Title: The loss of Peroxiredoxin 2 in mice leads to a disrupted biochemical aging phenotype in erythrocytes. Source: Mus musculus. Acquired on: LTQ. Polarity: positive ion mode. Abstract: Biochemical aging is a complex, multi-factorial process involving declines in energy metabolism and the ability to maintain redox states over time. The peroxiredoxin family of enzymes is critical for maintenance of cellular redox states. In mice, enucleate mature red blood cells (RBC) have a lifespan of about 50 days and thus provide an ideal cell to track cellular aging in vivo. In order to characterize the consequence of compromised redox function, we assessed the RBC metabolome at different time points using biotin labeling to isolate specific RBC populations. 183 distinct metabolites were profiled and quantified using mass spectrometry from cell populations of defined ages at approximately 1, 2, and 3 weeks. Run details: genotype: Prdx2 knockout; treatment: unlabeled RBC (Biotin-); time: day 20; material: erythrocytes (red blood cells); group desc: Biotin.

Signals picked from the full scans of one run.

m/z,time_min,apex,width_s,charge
616.7,4.77,4.1e4,2,-
788.9,4.77,4.0e4,2,1
510.7,4.77,3.8e4,3,-
273.2,4.77,3.3e4,2,-
329.2,4.77,3.2e4,3,-
523.0,4.77,3.0e4,2,-
431.3,4.77,2.6e4,2,-
516.3,4.77,2.2e4,3,-
408.5,4.77,1.8e4,4,-
398.2,4.77,1.7e4,4,-
399.2,4.77,1.5e4,2,-
319.1,4.77,1.5e4,6,-
518.5,4.77,1.4e4,2,-
463.2,4.77,1.4e4,2,-
429.3,4.77,1.2e4,3,-
365.3,4.77,1.2e4,10,-
531.4,4.77,1.2e4,2,-
641.1,4.77,7.6e4,2,-
793.3,4.77,7.4e4,2,-
627.9,4.77,5.9e4,2,-
795.7,4.77,5.7e4,2,-
307.1,4.77,4.5e4,2,-
532.1,4.77,3.5e4,2,-
791.3,4.77,3.5e4,1,-
546.2,4.77,2.0e4,2,-
817.8,4.78,7.3e4,2,-
539.9,4.78,6.1e4,3,1
315.2,4.78,5.6e4,4,-
654.3,4.78,5.6e4,3,-
636.6,4.78,4.9e4,2,-
812.2,4.78,4.9e4,2,1
805.7,4.78,3.9e4,2,-
633.1,4.78,3.9e4,2,-
806.5,4.78,3.9e4,2,-
547.8,4.78,3.8e4,2,-
544.8,4.78,3.8e4,2,-
230.1,4.78,3.1e4,5,-
193.2,4.78,3.0e4,4,-
797.8,4.78,1.8e4,2,-
377.4,4.78,1.2e4,2,-
827.6,4.79,6.3e4,3,-
546.9,4.79,6.0e4,2,-
663.1,4.79,5.9e4,2,-
651.1,4.79,5.8e4,2,-
555.0,4.79,5.6e4,1,-
554.2,4.79,5.2e4,1,-
822.1,4.79,5.0e4,2,-
553.1,4.79,3.2e4,3,-
260.2,4.79,2.7e4,4,-
824.3,4.79,2.5e4,2,-
222.2,4.79,1.8e4,5,-
379.2,4.79,1.2e4,6,-
828.6,4.79,8.1e4,2,-
560.2,4.79,8.1e4,1,-
826.5,4.79,7.3e4,3,-
832.9,4.79,5.9e4,2,-
555.8,4.79,4.3e4,2,-
843.8,4.79,3.4e4,2,-
854.6,4.79,1.5e4,3,-
475.4,4.79,1.2e4,4,-
859.2,4.80,7.7e4,3,-
680.7,4.80,7.6e4,1,-
577.2,4.81,9.0e4,2,-
870.2,4.81,8.9e4,2,1
569.0,4.81,8.4e4,2,-
860.7,4.81,7.6e4,2,-
848.1,4.81,7.2e4,2,-
272.1,4.81,6.8e4,2,-
871.7,4.81,4.6e4,2,-
850.1,4.81,2.9e4,2,-
266.2,4.81,2.8e4,2,-
875.5,4.81,2.3e4,2,-
834.8,4.81,1.8e4,3,-
290.1,4.81,1.5e4,3,-
333.1,4.81,1.5e4,6,-
698.5,4.81,8.9e4,2,-
589.4,4.81,7.9e4,3,-
411.8,4.81,7.0e4,4,-
585.2,4.81,5.1e4,2,-
721.0,4.81,2.3e4,4,-
716.1,4.82,8.8e4,2,-
591.5,4.82,8.6e4,4,-
903.3,4.82,8.1e4,2,-
892.2,4.82,7.5e4,2,-
712.7,4.82,7.4e4,2,-
731.8,4.82,7.4e4,2,-
894.9,4.82,6.7e4,2,-
721.4,4.82,6.2e4,2,-
530.3,4.82,3.3e4,2,-
450.1,4.82,3.0e4,3,1
877.1,4.82,2.5e4,3,-
890.1,4.82,1.6e4,2,-
537.9,4.83,5.8e4,4,-
742.4,4.83,5.2e4,2,-
238.2,4.83,2.4e4,2,-
524.2,4.83,1.8e4,3,-
537.3,4.83,8.0e4,2,-
634.7,4.83,7.8e4,2,-
748.4,4.83,6.3e4,4,-
948.5,4.83,6.1e4,2,-
921.6,4.83,6.0e4,3,-
536.5,4.83,5.5e4,2,-
730.8,4.83,5.2e4,2,-
733.5,4.83,5.1e4,2,-
741.3,4.83,5.0e4,3,-
410.9,4.83,4.3e4,2,-
920.2,4.83,2.0e4,2,-
131.2,4.83,1.8e4,7,-
555.4,4.84,8.5e4,2,-
626.5,4.84,8.4e4,2,-
633.9,4.84,7.5e4,2,-
765.5,4.84,7.3e4,3,1
228.2,4.84,7.2e4,3,-
544.3,4.84,6.9e4,2,-
738.9,4.84,6.8e4,1,-
747.7,4.84,6.3e4,2,-
758.2,4.84,6.3e4,2,1
553.6,4.84,5.7e4,1,-
782.0,4.84,5.5e4,3,1
548.7,4.84,5.4e4,3,-
768.9,4.84,5.1e4,2,-
540.4,4.84,4.5e4,2,-
282.2,4.84,4.3e4,2,-
947.4,4.84,4.0e4,2,-
790.5,4.84,2.9e4,4,-
949.9,4.84,2.9e4,2,-
546.6,4.84,2.7e4,2,-
514.1,4.84,1.1e4,5,-
557.1,4.85,9.2e4,2,1
582.3,4.85,8.4e4,3,1
648.2,4.85,7.3e4,4,-
791.2,4.85,6.8e4,1,-
773.2,4.85,4.4e4,2,-
564.5,4.85,3.3e4,2,-
636.7,4.85,3.3e4,4,-
551.2,4.85,3.0e4,3,-
980.0,4.85,2.1e4,2,-
802.6,4.85,2.0e4,2,-
382.4,4.85,1.3e4,6,-
361.2,4.85,1.2e4,6,-
526.1,4.85,6.2e4,2,1
793.3,4.85,5.2e4,1,-
679.6,4.85,4.5e4,2,-
566.1,4.85,4.1e4,3,-
811.3,4.85,4.0e4,4,-
567.0,4.85,3.8e4,3,-
651.3,4.85,3.6e4,2,-
584.3,4.85,3.1e4,2,-
250.1,4.85,2.8e4,4,-
506.3,4.85,2.0e4,4,-
796.8,4.86,8.0e4,2,-
696.3,4.86,7.9e4,2,-
703.6,4.86,7.1e4,1,-
705.4,4.86,6.8e4,2,-
578.3,4.86,6.7e4,2,-
590.1,4.86,6.2e4,1,-
833.2,4.86,5.8e4,1,1
686.4,4.86,5.2e4,4,-
585.7,4.86,5.1e4,2,-
687.7,4.86,4.4e4,2,-
680.4,4.86,3.9e4,3,-
701.3,4.86,3.6e4,2,-
602.4,4.86,3.4e4,4,-
832.1,4.86,2.8e4,2,-
816.5,4.86,2.6e4,2,1
605.8,4.87,7.9e4,2,-
597.5,4.87,5.8e4,2,-
711.0,4.87,5.2e4,2,-
702.3,4.87,3.4e4,2,-
713.4,4.87,3.1e4,3,-
842.6,4.87,3.0e4,2,1
708.0,4.87,2.8e4,2,-
837.0,4.87,2.3e4,2,-
815.2,4.87,1.7e4,2,-
858.3,4.87,1.7e4,3,1
612.2,4.87,8.2e4,2,-
290.2,4.87,5.1e4,2,-
618.3,4.87,5.0e4,2,-
711.9,4.87,4.1e4,3,-
637.2,4.87,3.4e4,5,-
732.9,4.87,3.0e4,1,-
459.3,4.87,2.9e4,3,-
296.0,4.87,2.0e4,2,-
840.6,4.87,1.9e4,3,-
534.3,4.87,1.4e4,6,-
619.4,4.88,5.1e4,5,-
563.3,4.88,3.8e4,2,-
330.3,4.88,1.9e4,4,-
363.4,4.89,1.3e4,4,-
129.1,4.89,7.6e4,92,-
319.1,4.89,2.4e4,4,-
424.3,4.89,1.8e4,1,-
447.4,4.89,1.7e4,3,-
435.4,4.89,1.2e4,2,-
418.2,4.90,9.0e4,2,-
411.4,4.90,8.1e4,9,1
423.3,4.90,1.8e4,2,-
425.4,4.90,1.5e4,6,-
376.3,4.90,1.2e4,3,-
403.9,4.91,7.2e4,2,1
